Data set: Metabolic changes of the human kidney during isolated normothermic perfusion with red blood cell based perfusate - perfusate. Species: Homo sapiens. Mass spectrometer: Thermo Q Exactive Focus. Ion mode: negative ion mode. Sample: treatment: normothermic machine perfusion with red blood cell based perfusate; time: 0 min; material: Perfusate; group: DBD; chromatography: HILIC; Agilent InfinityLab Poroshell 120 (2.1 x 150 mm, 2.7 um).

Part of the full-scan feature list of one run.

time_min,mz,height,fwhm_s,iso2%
11.77,252.943,1.6e5,6,-
11.77,615.367,1.4e5,4,-
11.78,426.020,2.9e5,17,-
11.78,445.034,2.7e5,16,-
11.78,201.412,2.2e5,2,-
11.78,879.307,1.8e5,10,-
11.79,394.836,2.5e5,15,-
11.79,724.827,2.1e5,12,-
11.79,636.822,1.9e5,6,-
11.79,388.866,1.9e5,2,-
11.79,642.824,1.7e5,7,-
11.79,935.892,1.4e5,11,-
11.79,450.845,2.3e5,17,-
11.79,164.011,1.9e5,3,-
11.79,412.847,1.6e5,10,-
11.79,284.267,1.3e5,3,-
11.79,564.833,1.2e5,2,-
11.80,199.957,2.0e5,12,-
11.80,465.358,1.7e5,3,-
11.80,348.105,1.1e5,4,-
11.80,350.049,1.3e5,12,-
11.81,195.935,2.2e5,9,-
11.82,791.327,2.8e5,12,-
11.82,111.009,2.2e5,17,-
11.82,626.836,2.0e5,3,-
11.82,570.800,1.7e5,9,-
11.82,360.948,1.3e5,3,-
11.83,802.798,1.6e5,3,-
11.84,548.844,1.9e5,3,-
11.84,164.011,1.5e5,9,-
11.84,908.349,1.3e5,2,-
11.84,467.860,1.2e5,4,-
11.84,272.887,2.9e5,25,-
11.84,177.964,2.0e5,7,-
11.85,342.938,2.1e5,10,-
11.85,186.929,1.7e5,3,-
11.85,394.872,1.4e5,6,-
11.85,640.002,1.5e5,14,-
11.85,410.888,1.0e5,3,-
11.85,88.040,6.4e4,3,-
11.86,268.938,1.1e5,8,-
11.86,348.865,1.1e5,6,-
11.86,227.201,1.0e5,2,-
11.86,393.877,1.9e5,6,-
11.86,116.071,8.9e4,6,-
11.87,196.914,2.0e5,12,-
11.87,70.419,7.8e4,7,-
11.87,201.412,2.7e5,12,-
11.88,496.025,1.2e5,3,-
11.88,157.087,1.1e5,10,-
11.88,320.062,2.5e5,9,-
11.88,196.895,1.6e5,3,-
11.88,294.890,9.1e4,11,-
11.88,324.937,8.9e4,3,-
11.89,292.926,7.7e4,3,-
11.89,579.796,6.8e4,4,-
11.89,118.999,6.6e4,6,-
11.90,76.979,1.4e5,3,-
11.90,159.893,1.4e5,10,-
11.90,357.909,1.4e5,7,-
11.90,193.023,1.2e5,4,-
11.90,313.355,1.3e5,2,-
11.90,164.895,9.3e4,8,-
11.91,175.012,1.9e5,3,-
11.91,302.836,7.5e4,4,-
11.91,161.046,1.1e5,1,-
11.91,366.044,9.3e4,11,-
11.91,360.957,7.9e4,11,-
11.92,256.871,1.2e5,15,-
11.92,235.923,9.3e4,7,-
11.92,171.103,8.0e4,4,-
11.92,186.928,1.2e5,4,-
11.92,115.076,8.2e4,6,-
11.93,165.951,1.3e5,14,-
11.93,348.104,1.3e5,9,-
11.93,252.944,1.1e5,8,-
11.93,196.895,1.0e5,3,-
11.93,85.029,9.7e4,9,-
11.94,135.971,1.5e5,33,-
11.94,162.893,1.5e5,13,-
11.94,217.002,9.6e4,29,-
11.94,86.974,9.5e4,6,-
11.94,378.912,6.8e4,5,-
11.94,119.000,6.7e4,7,-
11.94,193.911,1.5e5,15,-
11.94,348.816,1.0e5,11,-
11.94,128.951,7.3e4,2,-
11.94,394.882,4.7e4,3,-
11.95,96.960,6.1e4,9,-
11.95,130.087,1.1e5,5,-
11.96,294.999,6.6e4,10,-
11.96,935.891,6.2e4,4,-
11.96,136.991,4.4e4,4,-
11.96,236.971,7.5e4,9,-
11.96,131.071,7.3e4,3,-
11.96,887.319,7.3e4,2,-
11.96,624.859,6.1e4,4,-
11.96,123.989,5.0e4,28,-
11.97,156.998,2.8e5,2,-
11.97,351.093,1.6e5,7,-
11.97,171.139,9.1e4,1,-
11.97,813.963,5.5e4,5,-
11.97,119.069,5.8e4,12,-
11.98,350.749,1.2e5,5,-
11.98,394.872,9.0e4,2,-
11.98,98.967,4.7e4,3,-
11.99,332.083,1.4e5,38,-
11.99,160.893,9.8e4,4,-
11.99,503.160,5.3e4,5,-
11.99,119.070,4.4e4,3,-
11.99,167.057,1.1e5,29,-
11.99,182.094,9.8e4,8,-
11.99,452.843,4.6e4,2,-
12.00,174.907,2.0e5,7,-
12.00,162.982,1.0e5,7,-
12.00,171.139,9.3e4,3,-
12.00,157.005,8.0e4,5,-
12.00,395.857,3.5e4,2,-
12.00,897.782,6.5e4,6,-
12.00,281.248,6.3e4,19,-
12.00,128.951,3.8e4,2,-
12.01,393.856,1.0e5,6,-
12.01,195.935,8.9e4,3,-
12.01,276.886,6.6e4,2,-
12.01,579.795,5.0e4,3,-
12.01,119.000,4.9e4,13,-
12.01,156.895,1.7e5,6,-
12.01,175.007,1.7e5,4,-
12.01,196.895,9.8e4,7,-
12.01,160.893,6.2e4,4,-
12.01,149.072,5.8e4,4,-
12.01,131.071,5.0e4,26,-
12.01,111.020,4.3e4,18,-
12.02,121.039,2.1e5,9,-
12.02,394.881,6.8e4,2,-
12.02,312.857,4.7e4,3,-
12.02,83.033,3.3e4,2,-
12.03,307.876,1.6e5,11,-
12.03,76.979,1.0e5,10,-
12.03,721.823,8.2e4,7,-
12.03,161.046,8.2e4,7,-
12.03,313.355,4.8e4,3,-
12.03,394.857,3.7e4,2,-
12.04,143.071,9.8e4,9,-
12.04,182.093,8.8e4,6,-
12.05,374.907,3.5e4,2,-
12.05,394.872,3.9e4,3,-
12.06,171.139,8.9e4,5,-
12.06,119.070,4.3e4,3,-
12.06,395.857,3.7e4,2,-
12.06,168.050,8.9e4,10,-
12.06,125.900,5.6e4,13,-
12.06,838.346,3.9e4,5,-
12.07,350.740,7.3e4,8,-
12.07,280.389,4.0e4,3,-
12.07,194.409,9.3e4,4,-
12.07,157.087,8.4e4,19,-
12.07,128.951,6.5e4,6,-
12.07,394.858,3.2e4,5,-
12.08,740.801,2.2e5,7,-
12.08,916.760,8.4e4,7,-
12.08,306.875,1.7e5,14,-
12.08,566.839,1.6e5,13,-
12.08,85.029,7.7e4,22,-
12.08,828.781,6.8e4,5,-
12.08,486.853,5.7e4,16,-
12.08,241.217,5.6e4,16,-
12.08,144.111,4.4e4,6,-
12.08,750.368,4.3e4,3,-
12.08,96.986,3.3e4,3,-
12.08,353.928,3.3e4,4,-
12.09,633.842,7.5e4,8,-
12.09,310.897,5.8e4,4,-
12.09,311.168,3.3e4,3,-
12.10,140.011,2.2e5,3,-
12.10,135.045,3.2e4,7,-
12.10,444.796,5.5e4,7,-
12.10,427.834,3.1e4,2,-
12.11,389.880,1.5e5,17,-
12.11,117.004,1.2e5,66,-
12.11,241.012,6.8e4,17,-
12.11,156.012,5.2e4,5,-
12.11,168.050,7.1e4,2,-
12.11,173.282,6.2e4,3,-
12.11,759.779,4.6e4,3,-
12.11,455.080,4.0e4,4,-
12.12,797.888,4.9e4,16,-
12.12,233.880,4.8e4,5,-
12.13,778.755,7.5e4,5,-
12.13,652.821,6.6e4,12,-
12.13,565.843,8.9e4,9,-
12.14,140.011,1.9e5,10,-
12.14,172.957,6.6e4,4,-
12.14,583.818,4.6e4,5,-
12.14,113.024,3.2e4,4,-
12.15,214.916,1.8e5,18,-
12.15,177.964,5.9e4,6,-
12.15,313.356,5.5e4,3,-
12.15,430.832,5.3e4,6,-
12.15,119.069,5.2e4,9,-
